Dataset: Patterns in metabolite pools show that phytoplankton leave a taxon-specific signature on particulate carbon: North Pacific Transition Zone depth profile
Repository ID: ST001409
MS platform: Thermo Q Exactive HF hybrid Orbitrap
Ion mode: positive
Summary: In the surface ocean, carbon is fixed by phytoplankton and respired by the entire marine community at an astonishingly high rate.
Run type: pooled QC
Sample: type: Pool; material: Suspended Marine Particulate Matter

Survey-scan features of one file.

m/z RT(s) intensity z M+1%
89.060 5 1.3e5 - -
123.044 5 1.1e5 - -
87.081 5 9.9e4 - -
117.091 5 9.4e4 - -
73.029 5 6.6e4 - -
109.029 5 6.5e4 - -
103.076 5 6.5e4 - -
83.050 5 6.2e4 - -
125.023 5 5.5e4 - -
103.039 5 5.3e4 - -
115.039 5 3.8e4 - -
127.076 6 1.7e5 - -
109.102 6 1.6e5 - -
143.107 6 1.6e5 - -
155.107 6 7.1e4 - -
76.040 6 5.8e4 - -
125.060 6 5.8e4 - -
97.029 7 1.6e5 - -
107.086 7 1.5e5 - -
105.045 7 1.4e5 - -
154.061 7 1.3e5 - -
108.045 7 1.1e5 - -
123.055 7 1.1e5 - -
141.091 7 1.0e5 - -
102.055 7 9.2e4 - -
228.069 7 8.5e4 - -
210.058 7 8.2e4 - -
93.022 7 7.6e4 - -
109.065 7 6.2e4 - -
153.091 7 5.9e4 - -
66.035 7 5.8e4 - -
105.034 7 5.6e4 - -
101.035 7 5.5e4 - -
157.086 7 4.2e4 - -
103.051 7 3.4e4 - -
73.077 8 8.6e4 - -
89.035 8 8.0e4 - -
100.051 8 6.5e4 - -
155.118 8 6.4e4 - -
146.081 8 2.9e4 - -
334.002 9 4.6e4 - -
244.133 9 4.2e4 - -
60.056 9 3.2e4 - -
280.263 10 1.0e5 - -
166.046 10 4.8e4 - -
357.968 10 3.7e4 - -
272.150 10 3.1e4 - -
148.039 10 3.1e4 - -
318.170 10 3.1e4 - -
124.041 11 9.7e4 - -
226.107 11 2.8e4 - -
122.060 13 8.3e4 - -
216.124 13 3.4e4 - -
230.118 13 3.1e4 - -
213.094 14 1.4e5 - -
172.181 14 1.1e5 - -
106.065 14 7.0e4 - -
256.263 14 3.9e4 - -
208.108 14 3.9e4 - -
244.119 14 2.9e4 - -
158.081 15 3.6e4 - -
245.150 15 3.0e4 - -
111.081 15 2.8e4 - -
315.043 16 5.2e4 - -
121.072 16 4.3e4 - -
60.082 17 7.4e4 - -
108.081 17 1.5e5 - -
456.884 17 3.3e4 - -
136.076 18 7.0e4 - -
154.086 18 3.3e4 - -
130.065 19 7.5e4 - -
126.055 19 3.7e4 - -
220.133 19 3.6e4 - -
168.088 19 3.0e4 - -
149.117 19 3.0e4 - -
244.191 19 2.9e4 - -
356.279 20 8.5e4 - -
249.185 20 5.7e4 - -
275.143 20 4.4e4 - -
199.049 20 4.0e4 - -
400.992 20 3.8e4 - -
204.124 20 3.7e4 - -
115.123 20 3.3e4 - -
152.118 20 3.1e4 - -
421.233 20 3.0e4 - -
115.095 21 3.1e4 - -
223.096 21 3.0e4 - -
135.092 21 2.9e4 - -
144.081 21 2.9e4 - -
179.064 23 2.9e4 - -
177.055 24 3.4e4 - -
187.097 25 3.3e4 - -
330.264 26 3.5e4 - -
323.175 26 3.2e4 - -
278.248 26 3.0e4 - -
166.109 26 2.9e4 - -
299.161 27 4.0e4 - -
169.108 27 3.1e4 - -
199.181 28 4.2e4 - -
93.045 28 3.7e4 - -
84.058 29 8.6e4 - -
195.124 29 5.8e4 - -
153.139 30 4.3e4 - -
123.080 30 3.5e4 - -
122.097 30 6.0e4 - -
166.117 30 3.9e4 - -
147.092 30 3.2e4 - -
492.324 30 3.1e4 - -
143.067 30 3.1e4 - -
209.129 31 3.5e4 - -
149.107 31 3.0e4 - -
167.107 31 2.9e4 - -
397.166 31 2.8e4 - -
354.051 33 6.2e4 - -
182.129 33 4.3e4 - -
117.102 33 4.1e4 - -
167.101 33 3.5e4 - -
73.065 33 3.5e4 - -
165.139 33 3.3e4 - -
211.299 33 3.2e4 - -
110.080 33 3.0e4 - -
152.071 34 4.3e4 - -
113.084 34 3.5e4 - -
115.123 34 3.1e4 - -
177.102 34 2.9e4 - -
158.096 35 3.6e4 - -
329.125 35 3.1e4 - -
240.171 35 3.1e4 - -
313.996 36 5.7e4 - -
148.039 36 3.3e4 - -
551.210 36 3.3e4 - -
251.985 37 4.6e4 - -
283.165 37 3.3e4 - -
284.295 38 3.5e4 - -
168.088 38 3.4e4 - -
298.274 39 3.5e4 - -
90.055 39 3.5e4 - -
328.202 39 3.0e4 - -
251.991 41 1.4e5 - -
176.093 41 3.6e4 - -
336.148 41 3.2e4 - -
274.057 42 4.1e4 - -
204.113 42 4.0e4 - -
160.087 42 3.0e4 - -
536.165 42 4.2e4 - -
244.119 42 3.6e4 - -
244.133 42 3.4e4 - -
133.076 42 3.3e4 - -
158.081 42 3.3e4 - -
208.108 43 3.4e4 - -
140.107 43 2.9e4 - -
71.061 43 2.9e4 - -
239.149 44 3.0e4 - -
214.127 45 4.0e4 - -
174.103 45 3.9e4 - -
330.264 45 3.8e4 - -
187.097 45 3.5e4 - -
157.170 46 4.7e4 - -
272.150 47 2.9e4 - -
89.035 48 3.1e4 - -
226.108 48 3.1e4 - -
223.977 51 1.5e5 - -
124.041 51 8.3e4 - -
113.060 51 2.9e4 - -
336.326 52 4.5e4 - -
230.118 52 3.1e4 - -
201.113 52 2.9e4 - -
277.088 52 2.8e4 - -
195.124 53 4.8e4 - -
209.129 53 2.8e4 - -
356.938 54 5.1e4 - -
434.669 54 3.9e4 2 86
242.284 54 3.4e4 - -
177.102 54 3.1e4 - -
239.149 54 2.8e4 - -
188.128 55 3.9e4 - -
241.004 55 3.4e4 - -
115.095 55 3.4e4 - -
126.055 55 2.9e4 - -
173.128 55 2.9e4 - -
339.621 56 5.7e4 - -
176.118 56 4.2e4 - -
328.842 56 2.9e4 - -
91.095 57 4.4e4 - -
272.150 57 3.5e4 - -
362.067 57 3.3e4 - -
89.080 57 3.3e4 - -
187.097 57 3.3e4 - -
133.076 57 3.3e4 - -
120.056 57 2.9e4 - -
164.093 58 3.8e4 - -
331.202 58 3.6e4 - -
130.134 59 4.3e4 - -
131.162 59 4.1e4 - -
170.092 59 4.0e4 - -
194.093 59 3.4e4 - -
186.222 59 3.0e4 - -
279.019 60 4.3e4 - -
415.211 60 3.2e4 - -
240.171 60 2.9e4 - -
